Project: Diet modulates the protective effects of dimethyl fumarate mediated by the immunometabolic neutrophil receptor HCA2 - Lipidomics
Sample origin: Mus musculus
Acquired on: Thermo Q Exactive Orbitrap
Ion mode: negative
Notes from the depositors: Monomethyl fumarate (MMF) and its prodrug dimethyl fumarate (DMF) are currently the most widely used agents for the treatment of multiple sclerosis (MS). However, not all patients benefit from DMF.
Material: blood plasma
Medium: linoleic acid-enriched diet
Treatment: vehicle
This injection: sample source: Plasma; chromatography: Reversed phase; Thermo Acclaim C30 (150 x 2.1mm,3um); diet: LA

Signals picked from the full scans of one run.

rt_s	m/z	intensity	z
1042	509.495	5.4e4	-
1042	714.544	5.3e4	-
1042	1146.736	4.8e4	-
1042	1255.738	4.6e4	-
1042	757.648	4.2e4	-
1044	1078.747	9.1e4	1
1044	1187.751	6.5e4	-
1044	1072.759	4.6e4	-
1045	1215.785	5.3e4	1
1047	941.699	3.4e5	1
1047	1009.686	2.0e5	1
1047	813.689	1.4e5	1
1047	664.628	1.2e5	1
1047	1036.776	6.2e4	1
1047	920.603	6.1e4	1
1050	784.626	4.7e5	1
1050	710.633	8.1e4	-
1050	696.653	7.2e4	1
1050	902.734	4.9e4	1
1052	870.708	8.6e5	1
1052	824.702	2.9e5	1
1052	852.615	1.2e5	1
1052	887.695	7.7e4	-
1052	988.590	6.0e4	1
1052	862.678	6.0e4	1
1052	974.755	5.6e4	-
1052	1350.625	5.2e4	-
1052	1056.578	4.2e4	-
1052	1124.566	4.2e4	-
1055	316.949	1.8e5	-
1055	1191.785	1.6e5	1
1055	902.690	1.0e5	1
1055	940.705	8.8e4	-
1055	818.632	5.5e4	-
1055	1436.658	4.8e4	1
1058	520.912	1.0e6	-
1058	986.763	8.5e5	1
1058	361.165	7.4e5	1
1058	452.925	4.0e5	1
1058	1028.734	3.0e5	1
1058	678.644	2.1e5	1
1058	1054.747	1.8e5	1
1058	384.937	1.8e5	-
1058	293.177	1.8e5	1
1058	1096.722	1.7e5	1
1058	378.155	1.6e5	1
1058	466.940	1.5e5	-
1058	1164.709	1.5e5	1
1058	1123.788	1.5e5	1
1058	1232.695	1.4e5	1
1058	812.657	1.3e5	1
1058	766.697	1.2e5	1
1058	339.201	1.1e5	1
1058	1300.682	9.6e4	1
1058	1190.723	9.3e4	1
1058	1122.735	9.0e4	1
1058	1258.710	7.4e4	1
1058	1368.670	7.0e4	1
1058	582.883	6.6e4	-
1058	524.899	6.5e4	-
1058	1326.699	6.5e4	1
1058	512.881	6.3e4	-
1058	1213.768	5.2e4	-
1058	1394.687	4.9e4	-
1058	706.640	4.9e4	-
1058	1060.775	4.5e4	1
1058	650.872	4.5e4	-
1059	626.363	1.8e5	1
1059	900.711	1.0e5	1
1059	545.458	7.6e4	-
1059	1048.766	7.4e4	1
1059	477.470	6.5e4	-
1059	442.896	6.3e4	-
1059	514.895	5.2e4	-
1059	311.203	5.1e4	-
1059	1009.752	4.8e4	-
1061	990.607	5.8e4	1
1061	834.647	4.8e4	-
1061	1058.596	4.4e4	1
1061	626.878	4.4e4	-
1061	740.850	4.2e4	-
1064	786.643	4.9e5	1
1064	982.799	3.2e5	1
1064	854.631	1.2e5	1
1064	1149.802	1.2e5	1
1064	1050.786	8.7e4	-
1064	922.620	6.3e4	1
1064	972.768	4.9e4	-
1064	768.902	4.2e4	-
1067	636.634	8.3e5	1
1067	672.612	3.7e5	1
1067	699.630	3.0e5	1
1067	652.629	1.3e5	-
1067	720.656	1.2e5	1
1067	674.650	5.4e4	-
1067	771.528	4.6e4	-
1067	750.628	4.6e4	-
1067	902.841	4.5e4	-
1067	394.892	4.5e4	-
1068	1008.816	9.6e4	1
1068	936.749	5.8e4	1
1072	736.686	5.1e4	-
1072	498.786	5.0e4	-
1072	512.802	4.8e4	-
1075	680.659	6.5e5	1
1075	726.665	5.7e5	1
1075	783.526	4.4e5	1
1075	874.694	2.7e5	1
1075	716.635	2.0e5	1
1075	836.657	1.0e5	1
1075	658.396	9.6e4	1
1075	743.655	9.2e4	1
1075	676.399	8.9e4	-
1075	648.368	8.8e4	-
1075	686.428	8.7e4	1
1075	714.459	6.2e4	-
1075	704.430	5.3e4	-
1075	352.855	5.3e4	-
1075	678.397	4.3e4	-
1077	793.555	5.6e5	1
1077	762.625	4.3e5	1
1077	738.664	3.7e5	1
1077	810.537	3.6e5	1
1077	808.615	3.5e5	1
1077	708.653	3.1e5	1
1077	1344.274	2.9e5	1
1077	1334.246	2.6e5	1
1077	942.814	2.3e5	1
1077	776.576	2.0e5	1
1077	776.544	1.6e5	1
1077	728.558	1.0e5	1
1077	392.390	7.2e4	-
1077	1132.802	5.6e4	-
1077	1068.804	5.1e4	-
1077	924.710	4.8e4	1
1080	1004.772	2.3e5	1
1080	771.664	7.2e4	1
1080	954.756	6.9e4	1
1080	1072.758	6.2e4	1
1084	884.724	1.9e5	1
1084	887.728	1.7e5	1
1084	758.610	6.7e4	1
1084	838.717	5.2e4	1
1086	890.691	1.1e5	1
1086	1030.789	8.9e4	1
1086	859.670	7.7e4	-
1090	916.707	3.5e5	1
1090	980.776	1.1e5	1
1090	1052.683	4.4e4	1
1092	984.695	7.1e4	1
1094	1012.779	5.8e5	1
1094	1080.765	1.3e5	1
1094	985.754	5.6e4	-
1094	838.755	4.2e4	-
1096	1193.804	9.7e4	1
1096	1148.753	7.2e4	1
1096	963.767	5.8e4	-
1096	1216.735	5.2e4	-
1096	1284.720	4.5e4	1
1098	1038.793	1.4e5	1
1098	1011.769	9.8e4	-
1098	491.485	4.2e4	-
1100	713.645	9.0e5	1
1100	868.744	1.9e5	1
1100	810.633	1.2e5	1
1100	812.554	1.1e5	1
1100	764.642	1.1e5	1
1100	666.644	9.8e4	1
1100	792.713	7.6e4	1
1100	944.830	6.0e4	1
1100	778.561	5.9e4	-
1100	778.593	4.8e4	-
1100	795.574	4.4e4	-
1103	1026.827	5.2e4	1
1103	766.697	4.4e4	-
1105	794.626	5.0e5	1
1105	740.681	2.6e5	1
1105	818.729	4.5e4	-
1107	694.675	2.4e5	1
1107	1151.820	1.1e5	1
1107	730.652	1.0e5	1
1107	985.799	5.5e4	-
1108	722.671	5.6e4	1
1108	885.688	5.5e4	-
1108	757.671	5.5e4	-
1108	724.686	5.1e4	1
1108	824.554	4.3e4	-
1110	662.649	8.0e5	1
1110	698.626	4.9e5	1
1110	725.645	4.0e5	1
1110	1014.793	3.3e5	1
1110	1056.766	2.9e5	1
1110	938.763	1.8e5	1
1110	964.779	1.8e5	1
1110	1124.754	1.6e5	1
1110	1011.816	1.3e5	1
1110	1192.741	1.3e5	1
1110	1260.727	9.1e4	1
1110	1328.714	8.2e4	1
1110	1396.700	6.3e4	1
